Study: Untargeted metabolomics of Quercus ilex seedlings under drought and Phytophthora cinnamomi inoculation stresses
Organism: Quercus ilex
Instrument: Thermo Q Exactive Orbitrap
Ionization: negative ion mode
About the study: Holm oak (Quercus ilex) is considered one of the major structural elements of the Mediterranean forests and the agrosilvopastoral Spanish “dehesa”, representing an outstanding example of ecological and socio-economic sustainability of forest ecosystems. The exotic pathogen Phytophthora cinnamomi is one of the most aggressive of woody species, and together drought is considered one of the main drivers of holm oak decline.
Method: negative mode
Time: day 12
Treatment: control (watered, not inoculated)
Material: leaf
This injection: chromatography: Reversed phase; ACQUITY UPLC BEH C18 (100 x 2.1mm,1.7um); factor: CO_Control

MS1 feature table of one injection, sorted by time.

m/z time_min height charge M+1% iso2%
561.0219 1.22 1.6e6 2 59 -
549.0231 1.23 1.6e6 2 50 -
599.0195 1.23 9.9e5 2 50 -
610.0103 1.24 8.7e5 1 25 -
123.0086 1.24 2.0e6 1 8 -
125.0243 1.25 4.1e6 1 8 -
362.1090 1.25 1.0e6 1 16 -
266.9910 1.25 4.0e6 - - -
166.9985 1.25 2.3e6 1 8 23
339.0354 1.25 1.3e6 1 18 -
645.1881 1.26 3.2e6 1 30 -
147.0662 1.26 1.3e6 - - -
337.0200 1.26 8.5e5 - - -
515.0163 1.26 1.0e6 2 46 -
933.0638 1.26 9.5e5 1 50 19
148.9645 1.27 1.1e6 - - -
329.0876 1.28 4.6e6 1 16 3
359.0618 1.28 1.4e6 1 21 -
427.0645 1.28 8.0e5 1 21 -
200.0564 1.29 7.0e6 1 8 -
298.0331 1.29 1.2e6 - - -
133.0505 1.30 6.4e6 1 6 -
735.0536 1.31 2.8e6 2 68 -
483.0779 1.31 7.9e5 1 26 -
697.0562 1.32 1.1e6 2 78 -
78.9590 1.33 4.8e6 - - -
112.9819 1.34 2.0e6 - - -
393.0803 1.34 1.3e6 1 14 -
295.1031 1.35 7.7e6 1 13 2
637.0574 1.35 9.2e5 2 64 -
602.0622 1.35 8.4e5 - - -
165.0555 1.35 1.3e6 1 9 -
205.0716 1.35 1.2e6 1 12 -
78.9590 1.36 5.3e6 - - -
100.9335 1.36 2.9e6 - - -
745.1806 1.37 1.9e6 1 30 9
282.0842 1.37 1.1e6 1 12 -
783.0684 1.38 5.3e6 1 35 11
391.0306 1.38 3.9e6 2 39 -
78.9590 1.41 5.5e6 - - -
182.0458 1.41 2.8e6 1 8 -
421.1350 1.42 2.9e6 1 21 5
473.1067 1.42 1.1e6 1 15 -
100.9335 1.43 2.4e6 - - -
535.0619 1.43 7.9e5 2 52 -
609.1247 1.45 3.5e6 1 33 9
707.1007 1.45 7.9e5 1 29 -
112.9815 1.46 1.9e6 - - -
78.9589 1.47 5.5e6 - - -
343.0667 1.48 4.9e6 1 15 3
441.0440 1.48 1.3e6 1 16 -
113.9887 1.49 6.5e6 - - -
112.9816 1.49 2.2e6 - - -
186.0770 1.49 1.4e6 1 9 -
201.0404 1.51 4.2e6 1 9 -
205.0352 1.53 9.3e5 - - -
100.9335 1.55 2.5e6 - - -
197.0454 1.55 8.0e5 - - -
183.0297 1.55 1.4e6 - - -
235.0458 1.56 1.4e6 1 11 -
78.9589 1.58 5.4e6 - - -
96.9601 1.58 3.0e6 - - -
473.1067 1.58 1.0e6 1 20 -
265.0563 1.60 8.7e5 1 13 -
221.0665 1.60 2.0e6 1 10 -
881.1930 1.65 2.3e6 1 50 -
385.1349 1.65 9.5e5 1 16 -
933.0636 1.65 2.0e6 1 55 18
515.0162 1.65 1.5e6 2 55 -
526.0071 1.65 9.9e5 1 15 -
477.0190 1.66 1.5e6 1 20 -
465.0202 1.66 1.1e6 - - -
265.0927 1.67 2.0e6 1 11 -
633.0729 1.67 1.2e6 1 31 9
297.1188 1.70 9.5e5 - - -
347.0980 1.70 3.0e6 1 14 3
331.0668 1.70 1.2e6 1 15 -
78.9590 1.71 5.5e6 - - -
100.9335 1.73 2.4e6 - - -
113.9887 1.76 6.3e6 - - -
78.9590 1.76 6.0e6 - - -
100.9335 1.78 2.5e6 - - -
147.0662 1.78 1.1e6 1 8 -
441.0441 1.78 8.3e5 1 16 -
645.1879 1.79 1.0e6 1 28 8
164.9568 1.83 8.2e6 - - -
198.9178 1.83 8.1e5 - - -
118.9040 1.85 2.7e6 - - -
116.9069 1.85 2.4e6 - - -
162.8938 1.85 1.0e6 - - -
160.8968 1.85 9.8e5 - - -
120.9010 1.85 8.4e5 - - -
176.9358 1.87 4.2e6 - - -
216.9282 1.87 4.7e6 - - -
164.0352 1.90 1.1e6 - - -
78.9589 1.91 6.1e6 - - -
91.0036 1.92 6.6e6 1 3 -
78.9589 1.92 5.8e6 - - -
125.0242 1.92 2.7e6 - - -
154.9281 1.92 8.6e5 - - -
